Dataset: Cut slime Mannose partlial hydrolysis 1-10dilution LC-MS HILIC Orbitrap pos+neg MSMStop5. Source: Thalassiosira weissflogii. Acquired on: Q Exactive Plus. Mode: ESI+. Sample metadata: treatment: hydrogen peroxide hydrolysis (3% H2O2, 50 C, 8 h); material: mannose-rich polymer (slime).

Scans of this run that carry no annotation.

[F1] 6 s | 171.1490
m/z: 171.1492,89.0715,72.0450,109.1015,83.0861,153.0911,125.0961,107.0859,93.0705
Int.: 100.00,43.65,16.15,3.96,3.58,2.74,2.39,2.12,1.87

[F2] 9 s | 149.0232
m/z: 149.0233,123.9645,121.0285,64.9280,105.9541,124.9679
Int.: 100.00,55.57,12.89,4.91,4.72,3.29

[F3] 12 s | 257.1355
m/z: 257.1358,238.8817,255.2509,140.9591,144.1748,71.0862,255.1203,57.0707,98.9845,122.9248,223.1690,82.9459,170.8364
Int.: 100.00,7.24,5.73,5.64,4.61,3.39,2.05,1.80,1.40,1.40,1.01,0.87,0.83

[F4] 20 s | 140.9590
m/z: 140.9590,116.9721,121.0398,118.9675,139.0503,100.0508,60.0451,122.0437,72.0813,124.0874,139.0204
Int.: 100.00,22.03,11.32,8.01,5.84,1.61,1.43,1.42,1.32,1.27,1.16

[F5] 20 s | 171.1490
m/z: 171.1492,89.0714,72.0451,83.0861,153.0910,109.1015
Int.: 100.00,39.16,15.04,3.57,3.06,3.06

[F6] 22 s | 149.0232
m/z: 149.0234,123.9646,121.0288,64.9280,124.9677,105.9539,121.0649
Int.: 100.00,66.65,11.59,5.78,5.78,3.77,2.78

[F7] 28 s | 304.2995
m/z: 304.2998,212.2373,91.0547,280.9111,218.9366,200.9257,113.0602,58.0659,59.0499,89.0605,213.2405,111.1173,71.0862,57.0707
Int.: 100.00,16.14,15.73,6.26,4.80,4.45,3.75,2.03,1.88,1.68,1.38,1.31,1.21,1.14

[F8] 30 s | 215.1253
m/z: 215.1254,80.9484,90.9771,141.0006,158.0271,213.1099,173.0813,155.0700,88.0763,57.0706,95.0495,213.1458
Int.: 100.00,20.42,6.71,6.02,4.65,2.92,2.37,1.88,1.77,1.11,1.10,0.91

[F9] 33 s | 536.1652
m/z: 299.0615,167.0554,300.0620,344.9761,91.0579,415.0367,149.0448,359.0282,281.0502,239.0949,223.0636,301.0594,73.0474,416.0370
Int.: 100.00,40.84,23.10,20.15,16.49,14.90,14.64,12.70,10.96,10.30,7.40,6.95,6.20,5.82

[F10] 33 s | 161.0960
m/z: 161.0961,159.1574,133.0647,114.0666,90.9770,159.1164,91.9805,103.0952,119.0860,105.0702,72.0449,102.0918,136.9766,133.1010
Int.: 100.00,98.10,46.04,25.05,23.39,14.71,13.31,11.65,7.48,6.62,5.56,5.32,4.96,4.53

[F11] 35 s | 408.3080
m/z: 81.0191,250.1777,94.0269,300.8853,178.1200,322.8669,266.1731,206.1511,150.0890,164.1047,338.8403,89.0602,108.0422,136.0733
Int.: 100.00,52.10,31.52,18.48,16.97,16.30,12.05,11.22,11.03,10.17,9.40,8.19,7.71,7.67

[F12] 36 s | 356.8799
m/z: 320.8589,91.0579,285.0095,240.9183,300.8847,73.0475,321.8593,355.2823,338.8694,286.0105,355.0699,322.8574,62.9824,241.9183
Int.: 100.00,76.07,46.68,36.74,30.59,29.37,21.66,20.59,20.14,15.43,10.70,8.73,8.38,7.96
